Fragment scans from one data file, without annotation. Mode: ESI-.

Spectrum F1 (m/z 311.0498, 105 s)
strong (>30%): 61.9884 226.0721 311.0497

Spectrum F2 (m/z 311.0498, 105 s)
strong (>30%): 226.0721
medium (5-30%): 227.0765 311.0498
weak (<5%): 228.0802

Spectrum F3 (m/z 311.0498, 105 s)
strong (>30%): 108.0456 226.0722 311.0498
medium (5-30%): 61.9885 164.0717

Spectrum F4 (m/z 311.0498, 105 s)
strong (>30%): 108.0456 226.0721 311.0496
medium (5-30%): 164.0717

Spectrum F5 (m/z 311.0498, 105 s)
strong (>30%): 61.9884 108.0456 226.0721 311.0496

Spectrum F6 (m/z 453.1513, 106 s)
strong (>30%): 453.1515

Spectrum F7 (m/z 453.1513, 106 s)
strong (>30%): 108.0455 202.0788 226.0718

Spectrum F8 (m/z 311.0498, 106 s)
strong (>30%): 226.0720 311.0497
medium (5-30%): 61.9884 108.0455 164.0717

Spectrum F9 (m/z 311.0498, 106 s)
strong (>30%): 108.0455 226.0721 311.0497
medium (5-30%): 164.0716

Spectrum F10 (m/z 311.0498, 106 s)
strong (>30%): 226.0720 311.0497
medium (5-30%): 108.0455

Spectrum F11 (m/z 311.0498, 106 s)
strong (>30%): 61.9884 226.0721 311.0496

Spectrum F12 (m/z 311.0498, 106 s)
strong (>30%): 226.0721 311.0495

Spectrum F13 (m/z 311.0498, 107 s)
strong (>30%): 61.9885 94.0299 108.0456 226.0722

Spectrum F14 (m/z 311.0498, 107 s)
strong (>30%): 61.9884 94.0298 108.0455 226.0720

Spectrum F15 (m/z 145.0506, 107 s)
strong (>30%): 145.0506

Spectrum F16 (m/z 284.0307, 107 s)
strong (>30%): 226.0721
medium (5-30%): 227.0766
weak (<5%): 228.0801 284.0307

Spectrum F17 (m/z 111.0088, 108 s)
strong (>30%): 67.0189 111.0089

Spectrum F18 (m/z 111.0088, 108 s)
strong (>30%): 67.0190 111.0089

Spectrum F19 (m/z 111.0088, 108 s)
strong (>30%): 67.0190 111.0090

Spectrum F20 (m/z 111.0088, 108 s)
strong (>30%): 67.0190 111.0090

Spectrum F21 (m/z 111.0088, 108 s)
strong (>30%): 67.0190 111.0090

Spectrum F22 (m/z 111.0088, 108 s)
strong (>30%): 67.0190 111.0090

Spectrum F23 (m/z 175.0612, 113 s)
strong (>30%): 175.0612

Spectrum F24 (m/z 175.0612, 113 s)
strong (>30%): 85.0659 157.0507 175.0614

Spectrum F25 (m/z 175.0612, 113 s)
strong (>30%): 175.0613
medium (5-30%): 72.0091 157.0506

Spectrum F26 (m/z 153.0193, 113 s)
strong (>30%): 153.0193

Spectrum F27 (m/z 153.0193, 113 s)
strong (>30%): 109.0296
medium (5-30%): 153.0192

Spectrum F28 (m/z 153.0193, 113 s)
strong (>30%): 109.0297 153.0193

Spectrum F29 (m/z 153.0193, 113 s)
strong (>30%): 109.0297 153.0193

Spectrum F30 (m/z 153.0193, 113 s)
strong (>30%): 109.0296
medium (5-30%): 153.0191
